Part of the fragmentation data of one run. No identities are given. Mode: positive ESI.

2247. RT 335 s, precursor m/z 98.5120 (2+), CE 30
53.0393 : 72
55.0548 : 222
55.2770 : 61
56.9428 : 98
57.9353 : 257
70.0656 : 176
70.4647 : 115
71.0496 : 124
72.9377 : 231
79.0545 : 272
80.9274 : 69
81.0701 : 999
87.0041 : 475
90.9476 : 103
96.0090 : 103
97.0097 : 164
98.5126 : 97
113.0492 : 72
113.9636 : 302
115.9641 : 132
116.9715 : 72
131.9742 : 194

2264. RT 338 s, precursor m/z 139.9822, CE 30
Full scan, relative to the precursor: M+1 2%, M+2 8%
60.1089 : 204
68.5582 : 207
68.5615 : 958
73.9892 : 254
97.4236 : 504
116.9660 : 999
119.5507 : 214
139.9819 : 533

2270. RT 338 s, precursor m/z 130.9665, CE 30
55.0644 : 815
56.1627 : 933
74.4286 : 999

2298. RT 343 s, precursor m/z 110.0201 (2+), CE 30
53.5565 : 351
54.7394 : 360
57.3739 : 373
69.5536 : 999
78.3598 : 353
97.4268 : 670
139.3059 : 359
190.0905 : 376
197.1976 : 419

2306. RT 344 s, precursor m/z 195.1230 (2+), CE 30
70.0656 : 41
72.0813 : 482
89.0598 : 999
91.6068 : 44
95.0856 : 61
107.0700 : 92
110.0600 : 112
124.0757 : 163
125.0835 : 348
126.0910 : 142
132.0811 : 46
132.5887 : 175
133.0855 : 241
137.9129 : 44
142.3201 : 44
153.0547 : 63
177.1633 : 166
190.9877 : 44
193.0965 : 91
195.1230 : 102
248.1524 : 200
266.1822 : 41

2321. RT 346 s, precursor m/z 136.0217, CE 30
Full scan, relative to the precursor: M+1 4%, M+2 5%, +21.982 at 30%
56.0314 : 375
58.1815 : 358
60.7531 : 418
70.8348 : 374
89.0000 : 374
97.4251 : 582
102.2846 : 346
117.8294 : 395
121.2552 : 461
136.0220 : 999

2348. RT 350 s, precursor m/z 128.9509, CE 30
80.5775 : 999
87.2595 : 956
126.2729 : 905

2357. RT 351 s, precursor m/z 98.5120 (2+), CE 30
50.6951 : 51
55.0547 : 133
57.9354 : 167
70.0655 : 107
70.0746 : 82
70.0782 : 50
71.0497 : 106
72.9376 : 151
79.0546 : 283
80.4860 : 62
81.0702 : 999
87.0041 : 306
88.0043 : 160
90.9475 : 64
96.0093 : 70
97.0094 : 79
98.5121 : 121
113.9638 : 246
115.9638 : 122
121.7493 : 61
131.9740 : 138
195.2542 : 53

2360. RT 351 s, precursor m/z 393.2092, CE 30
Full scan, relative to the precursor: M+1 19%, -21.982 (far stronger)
69.9769 : 6
70.0656 : 9
86.0965 : 6
149.0233 : 9
150.0267 : 11
151.0278 : 6
393.2095 : 999

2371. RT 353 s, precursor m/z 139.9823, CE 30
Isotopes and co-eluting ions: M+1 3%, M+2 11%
58.1136 : 287
65.6459 : 301
70.6073 : 344
80.3579 : 345
84.3899 : 326
93.1371 : 312
105.1347 : 356
116.9663 : 999
133.2151 : 358
139.9821 : 841

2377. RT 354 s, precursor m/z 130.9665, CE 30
68.8616 : 999
68.8649 : 430
92.7104 : 381
97.4264 : 659

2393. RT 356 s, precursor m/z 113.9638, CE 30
60.2364 : 181
68.4060 : 999
69.4110 : 174
89.9286 : 228
97.4221 : 257
97.4277 : 450

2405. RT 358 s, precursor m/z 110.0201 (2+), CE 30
52.6890 : 601
54.7187 : 684
65.8562 : 601
69.5524 : 999
69.5555 : 993
85.8802 : 754
89.5715 : 618
91.9757 : 670
97.4261 : 886
179.6955 : 749
217.0995 : 751

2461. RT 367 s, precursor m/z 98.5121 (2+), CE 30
53.0394 : 85
55.0548 : 118
55.9323 : 51
56.0499 : 59
57.9353 : 142
65.2310 : 52
70.0654 : 113
71.0495 : 97
72.9375 : 202
79.0544 : 205
81.0701 : 999
86.2164 : 56
87.0041 : 466
88.0040 : 94
90.9476 : 83
97.0094 : 109
113.9635 : 245
115.9641 : 59
116.9715 : 73
116.9944 : 55
131.9742 : 154

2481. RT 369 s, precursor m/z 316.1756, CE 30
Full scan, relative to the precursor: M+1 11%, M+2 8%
61.8947 : 295
70.0655 : 368
84.0810 : 358
86.0966 : 999
111.9388 : 319
126.0646 : 290
264.2237 : 357
271.9553 : 347

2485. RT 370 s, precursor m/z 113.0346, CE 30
56.0482 : 831
62.3055 : 740
70.2633 : 999
78.7805 : 754
98.2814 : 725
108.2891 : 660

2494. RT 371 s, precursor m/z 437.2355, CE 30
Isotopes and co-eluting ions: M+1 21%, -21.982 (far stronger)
437.2355 : 999

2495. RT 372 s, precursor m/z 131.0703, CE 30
52.2537 : 123
56.5869 : 133
67.9820 : 999
76.7761 : 148
97.4232 : 468

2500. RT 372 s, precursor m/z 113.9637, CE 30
55.7400 : 240
65.0082 : 266
65.9298 : 246
67.4258 : 272
68.2651 : 232
68.4094 : 999
93.7663 : 229
97.4225 : 430
97.4279 : 416

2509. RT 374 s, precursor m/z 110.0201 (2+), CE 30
68.7265 : 657
70.0766 : 999
84.7294 : 642
90.1822 : 813
97.4239 : 884
178.5233 : 689
183.4268 : 742
209.3509 : 681

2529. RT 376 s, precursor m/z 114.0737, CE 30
51.3680 : 798
54.2455 : 849
57.8910 : 799
60.0254 : 786
97.4266 : 999

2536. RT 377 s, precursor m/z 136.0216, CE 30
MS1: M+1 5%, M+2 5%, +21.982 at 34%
64.0051 : 367
69.9881 : 637
116.9408 : 338
136.0218 : 999

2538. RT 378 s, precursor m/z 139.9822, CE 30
80.9453 : 318
97.0083 : 286
116.9660 : 999
139.9820 : 659

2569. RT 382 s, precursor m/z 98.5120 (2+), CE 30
55.0548 : 217
57.9354 : 216
58.2397 : 60
70.0656 : 162
71.0493 : 110
72.9375 : 288
77.9992 : 74
79.0545 : 197
81.0701 : 999
87.0040 : 426
89.1180 : 58
90.9478 : 59
96.0088 : 73
97.0091 : 132
98.5119 : 113
100.8757 : 71
113.9637 : 265
116.9723 : 98
116.9946 : 79
131.9741 : 102
181.6896 : 59
190.8088 : 66

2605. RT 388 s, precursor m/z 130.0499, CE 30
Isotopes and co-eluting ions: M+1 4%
53.4882 : 999
60.3308 : 864

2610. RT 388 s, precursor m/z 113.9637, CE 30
55.0346 : 178
60.6447 : 165
66.2125 : 160
68.1691 : 999
72.3818 : 162
75.7500 : 170
97.4264 : 516

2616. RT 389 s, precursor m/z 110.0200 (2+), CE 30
50.9762 : 191
57.3808 : 225
60.4235 : 174
62.2651 : 175
64.2130 : 184
68.3515 : 999
88.0972 : 209
97.4212 : 196
97.4267 : 492
129.2345 : 193
170.6742 : 210
179.1056 : 218

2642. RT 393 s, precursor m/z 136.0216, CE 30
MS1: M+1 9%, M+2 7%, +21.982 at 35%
77.4290 : 419
91.4111 : 359
93.1988 : 380
100.3984 : 370
134.1821 : 399
136.0218 : 999

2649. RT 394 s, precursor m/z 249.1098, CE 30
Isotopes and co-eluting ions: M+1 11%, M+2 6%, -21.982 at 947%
61.0151 : 37
70.0656 : 40
84.0809 : 50
161.0957 : 65
249.1096 : 999

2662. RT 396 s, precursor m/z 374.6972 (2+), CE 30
68.6153 : 236
70.0656 : 937
84.0445 : 402
84.0808 : 376
86.0966 : 999
88.0394 : 317
102.0548 : 308
120.0807 : 208
129.1021 : 739
132.1017 : 596
181.0601 : 191
189.0911 : 186
197.1281 : 219
215.1397 : 338
217.0817 : 596
229.1546 : 826
245.0765 : 489
276.1707 : 147
315.1698 : 143
357.2485 : 157
374.6950 : 148
504.3181 : 392

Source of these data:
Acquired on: Thermo Scientific Q Exactive Plus
